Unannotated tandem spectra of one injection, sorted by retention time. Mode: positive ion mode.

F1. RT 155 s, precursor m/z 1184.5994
397.2034 | 5
531.2758 | 100
548.3027 | 17
637.3120 | 4
1184.5992 | 51

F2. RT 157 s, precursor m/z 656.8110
337.0213 | 2
393.0835 | 2
525.1804 | 5
526.1849 | 4
527.1820 | 9
581.2419 | 27
582.2455 | 9
583.2484 | 37
584.2502 | 10
637.3047 | 79
638.3081 | 6
639.3110 | 100
640.3116 | 35
648.2927 | 2
654.3353 | 14
656.8076 | 36

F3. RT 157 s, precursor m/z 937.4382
301.1407 | 35
659.2860 | 92
937.4390 | 100

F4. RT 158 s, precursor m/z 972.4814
525.1768 | 3
581.2430 | 16
582.2462 | 3
637.3055 | 100
638.3114 | 19
654.3319 | 37
655.3364 | 5
972.4808 | 30

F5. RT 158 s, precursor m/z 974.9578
525.1841 | 2
581.2354 | 15
582.2382 | 2
637.3049 | 100
638.3061 | 19
639.3074 | 5
640.3132 | 3
654.3317 | 21
655.3376 | 5
659.2861 | 75
660.2971 | 9
966.4495 | 3
966.9433 | 2
974.9594 | 81

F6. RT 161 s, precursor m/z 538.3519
104.1085 | 4
119.0840 | 31
125.0001 | 3
165.1586 | 3
184.0726 | 51
223.1685 | 3
349.3233 | 6
383.2204 | 9
387.2449 | 5
391.3671 | 3
405.3831 | 5
480.2551 | 4
485.3963 | 4
503.4070 | 22
520.3659 | 10
520.3953 | 7
521.3277 | 100
521.4262 | 31

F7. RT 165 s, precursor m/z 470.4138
88.1155 | 7
261.2639 | 4
305.2768 | 7
309.2104 | 82
333.2719 | 3
369.2306 | 27
369.2769 | 5
389.3830 | 5
399.3636 | 9
407.3729 | 10
407.3962 | 5
417.3716 | 100
421.3310 | 4
429.2410 | 5
435.3826 | 75
453.2326 | 4
453.3943 | 41
470.4195 | 38

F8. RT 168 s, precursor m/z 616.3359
86.0724 | 14
263.2353 | 15
264.2424 | 27
265.2442 | 16
281.2488 | 60
282.2508 | 100
283.2555 | 45
299.2606 | 29
300.2614 | 47
301.2626 | 12
317.2709 | 53
318.2721 | 90
319.2747 | 54
557.1555 | 18
563.4960 | 34
581.5044 | 82
599.5168 | 84
616.3389 | 58

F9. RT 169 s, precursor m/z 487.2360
59.0616 | 3
153.0695 | 3
209.0786 | 4
215.1471 | 2
223.0526 | 13
267.1081 | 2
271.2042 | 5
279.1120 | 3
297.1245 | 2
335.1719 | 7
375.1195 | 8
431.1718 | 28
431.2021 | 3
451.3989 | 1
452.3785 | 3
469.4054 | 1
470.3798 | 2
487.2413 | 100

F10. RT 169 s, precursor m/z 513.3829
59.0628 | 3
89.0611 | 6
133.0868 | 5
177.1143 | 5
240.2344 | 6
265.1680 | 5
313.3136 | 3
327.2115 | 2
384.2397 | 5
453.3143 | 2
478.3968 | 3
495.4263 | 2
496.3927 | 4
496.4117 | 4
504.8735 | 22
504.9001 | 2
505.3799 | 6
513.3889 | 100

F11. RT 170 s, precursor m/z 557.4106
107.0476 | 2
133.0858 | 3
159.0784 | 11
160.0854 | 6
175.0127 | 4
219.1758 | 3
231.0777 | 6
483.1955 | 2
484.1963 | 10
539.4486 | 4
540.2587 | 100
540.4309 | 3
548.9007 | 8
557.4102 | 34

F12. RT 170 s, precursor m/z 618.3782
88.1132 | 24
184.0759 | 1
337.2378 | 4
338.2439 | 3
339.2526 | 2
340.2487 | 2
400.1769 | 1
531.2774 | 6
560.3629 | 2
616.3911 | 1
618.3757 | 100

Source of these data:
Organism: Homo sapiens
This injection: material: plasma; method: reversed-phase LC-MS QTOF positive mode; clinical group: Pre-diabetic; neuropathy: no neuropathy
Project: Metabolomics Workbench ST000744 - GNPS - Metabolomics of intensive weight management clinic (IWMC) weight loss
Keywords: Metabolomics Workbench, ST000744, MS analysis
